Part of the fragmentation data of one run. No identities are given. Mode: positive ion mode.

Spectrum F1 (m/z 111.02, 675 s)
m/z 88.005;100%|94.066;6%|96.069;2%|97.010;84%|106.015;7%.

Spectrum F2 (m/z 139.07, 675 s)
m/z 81.045;3%|96.081;2%|97.064;3%|97.077;5%|98.048;100%|98.072;5%|98.097;2%|112.051;2%|113.964;3%|115.964;2%|116.972;9%|122.072;13%|122.080;2%|122.097;3%.

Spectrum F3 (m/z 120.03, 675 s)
m/z 79.030;88%|80.037;4%|93.045;100%|105.070;5%.

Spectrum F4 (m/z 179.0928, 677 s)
m/z 95.061;14%|96.056;2%|97.040;16%|110.071;2%|120.056;3%|136.087;3%|137.082;100%|138.066;3%|138.103;5%|161.082;3%|162.102;4%|179.093;33%.

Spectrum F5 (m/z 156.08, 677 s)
m/z 97.077;4%|98.048;100%|98.097;6%|110.072;45%|111.092;3%|113.108;2%|114.067;10%|115.051;2%|123.079;2%|138.066;2%|139.074;86%|139.106;2%|139.123;4%|156.076;6%.

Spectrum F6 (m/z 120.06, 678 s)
m/z 79.030;85%|93.045;100%|105.070;3%.

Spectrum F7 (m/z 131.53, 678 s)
m/z 78.999;4%|85.076;2%|88.005;100%|97.010;68%|106.015;3%|115.964;29%|116.972;7%.

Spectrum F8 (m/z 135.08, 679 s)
m/z 81.045;3%|82.053;2%|83.024;3%|84.032;11%|93.045;95%|94.053;84%|95.061;3%|107.086;2%|108.069;2%|135.079;100%.

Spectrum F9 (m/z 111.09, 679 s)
m/z 79.000;2%|88.005;59%|94.066;2%|96.069;2%|97.010;52%|106.015;4%|111.092;100%.

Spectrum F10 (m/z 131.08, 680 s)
m/z 78.999;3%|85.077;4%|88.005;100%|97.010;64%|106.015;4%|115.964;29%|116.972;7%.

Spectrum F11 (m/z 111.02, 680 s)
m/z 79.000;2%|88.005;100%|94.066;6%|96.056;2%|96.069;2%|97.010;82%|98.962;2%|106.015;8%.

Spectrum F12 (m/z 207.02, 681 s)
m/z 115.964;100%|133.975;31%|137.082;9%|156.991;6%|157.005;5%|161.082;7%|165.991;17%|179.093;6%|184.002;33%.

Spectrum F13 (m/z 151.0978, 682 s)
m/z 82.066;2%|83.061;5%|84.056;5%|85.076;2%|86.035;2%|89.060;2%|93.045;3%|107.061;2%|109.076;8%|110.072;47%|111.079;85%|124.087;13%|134.071;9%|151.098;100%.

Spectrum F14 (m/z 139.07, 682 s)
m/z 81.045;3%|96.081;3%|97.064;3%|97.076;6%|98.048;100%|98.072;5%|98.080;2%|98.096;3%|111.092;3%|113.964;3%|115.964;3%|116.972;9%|122.072;17%|122.096;4%.

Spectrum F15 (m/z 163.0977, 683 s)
m/z 81.045;59%|82.053;81%|95.061;6%|98.072;6%|121.076;3%|122.071;65%|123.079;100%|136.087;13%|140.082;17%|146.071;5%|163.098;87%.

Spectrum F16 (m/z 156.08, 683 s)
m/z 97.076;3%|98.048;100%|98.097;4%|110.072;58%|111.092;3%|113.108;2%|114.066;15%|115.050;2%|138.066;2%|139.074;89%|139.123;5%|156.077;5%.

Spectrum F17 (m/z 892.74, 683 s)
m/z 283.263;100%|311.294;95%|892.744;58%.

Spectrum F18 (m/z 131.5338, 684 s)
m/z 78.999;3%|85.076;2%|88.005;100%|97.010;63%|106.015;3%|115.964;29%|116.972;7%.

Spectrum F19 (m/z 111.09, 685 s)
m/z 78.999;2%|88.005;64%|94.066;2%|97.010;58%|106.015;5%|111.092;100%.

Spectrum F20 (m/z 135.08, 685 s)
m/z 81.045;2%|82.053;2%|83.024;4%|84.032;11%|91.001;3%|93.045;100%|94.053;82%|95.061;3%|100.006;2%|108.069;2%|135.079;97%.

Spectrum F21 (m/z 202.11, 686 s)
m/z 114.957;15%|120.056;8%|128.951;4%|132.967;6%|134.071;3%|161.082;100%|162.090;3%|169.977;4%|175.098;3%|178.960;20%|179.093;12%|196.971;3%|202.109;29%.

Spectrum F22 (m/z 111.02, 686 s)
m/z 88.005;100%|94.066;6%|96.069;2%|97.010;83%|106.015;6%.

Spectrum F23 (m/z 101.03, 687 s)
m/z 83.025;2%|83.050;2%|83.061;4%|84.045;4%|84.069;33%|84.081;100%|85.053;5%|86.084;15%|89.003;21%|90.001;10%|98.008;18%|99.006;7%.

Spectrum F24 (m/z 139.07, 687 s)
m/z 96.081;2%|97.077;5%|98.048;100%|98.072;4%|98.097;3%|111.092;3%|113.964;2%|115.965;6%|116.972;16%|122.071;12%|122.096;4%|139.074;10%.

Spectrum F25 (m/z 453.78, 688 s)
m/z 208.882;4%|226.894;8%|280.868;10%|285.814;7%|291.805;6%|308.808;9%|309.816;7%|318.792;44%|319.799;9%|325.810;10%|326.819;6%|336.802;73%|337.810;5%|343.821;5%|354.812;7%|363.789;49%|381.800;100%|397.795;13%|408.787;28%|415.805;16%|426.798;70%|444.808;6%.

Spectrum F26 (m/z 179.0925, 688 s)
m/z 95.061;12%|96.056;2%|97.040;14%|110.071;2%|111.092;3%|120.055;3%|136.087;2%|137.082;100%|138.066;4%|138.102;5%|161.082;3%|162.103;3%|179.093;31%.

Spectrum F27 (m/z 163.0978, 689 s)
m/z 81.045;57%|82.053;72%|95.061;7%|98.072;5%|99.056;2%|121.076;2%|122.071;56%|123.079;100%|136.087;11%|140.082;21%|146.071;6%|163.098;86%.

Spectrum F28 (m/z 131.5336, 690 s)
m/z 78.999;3%|88.005;100%|97.010;61%|106.015;3%|115.964;28%|116.972;7%.

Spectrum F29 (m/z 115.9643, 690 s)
m/z 83.057;14%|85.077;8%|88.077;26%|92.949;100%|93.037;15%|115.964;44%.

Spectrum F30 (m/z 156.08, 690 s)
m/z 97.077;3%|98.048;100%|98.097;5%|110.072;71%|111.092;3%|113.108;2%|114.066;17%|115.050;3%|138.066;2%|139.074;97%|139.123;4%|156.077;6%.

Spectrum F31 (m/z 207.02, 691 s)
m/z 115.964;100%|116.972;4%|133.975;32%|137.082;4%|156.991;5%|157.005;3%|161.082;4%|165.991;15%|179.093;4%|184.001;33%.

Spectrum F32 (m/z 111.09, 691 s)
m/z 88.005;81%|94.066;3%|97.010;71%|106.015;5%|111.092;100%.

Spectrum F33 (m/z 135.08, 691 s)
m/z 82.053;2%|83.024;3%|84.032;11%|91.001;3%|93.045;100%|94.053;88%|95.061;5%|100.006;4%|135.079;100%.

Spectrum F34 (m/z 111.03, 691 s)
m/z 88.005;100%|94.066;3%|97.010;85%|106.015;8%.

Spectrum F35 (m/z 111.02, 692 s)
m/z 88.005;100%|94.065;3%|97.010;92%|106.015;8%.

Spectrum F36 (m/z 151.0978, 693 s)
m/z 83.061;5%|84.056;5%|86.035;3%|89.060;4%|96.056;2%|109.077;7%|110.072;47%|111.079;84%|124.087;12%|134.071;11%|151.098;100%.

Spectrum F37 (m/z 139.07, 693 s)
m/z 97.076;5%|98.048;100%|98.072;4%|99.043;4%|111.092;3%|113.964;3%|115.965;6%|116.972;26%|122.072;12%|122.080;2%|122.096;2%.

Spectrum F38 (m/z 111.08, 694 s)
m/z 88.005;100%|94.066;4%|97.010;87%|106.015;9%.

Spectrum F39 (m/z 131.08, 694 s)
m/z 78.999;3%|85.077;2%|88.005;100%|97.010;60%|106.015;3%|115.964;29%|116.972;6%.

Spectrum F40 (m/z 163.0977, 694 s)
m/z 81.045;59%|82.053;74%|95.061;6%|98.072;7%|99.056;2%|122.072;69%|123.079;100%|136.087;15%|140.082;18%|146.072;4%|163.098;84%.

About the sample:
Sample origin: Homo sapiens
MS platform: Q Exactive
Sample: method: Q Exactive; material: feces
Data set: AMG SeedGrant
Keywords: fecal, American gut, uk gut
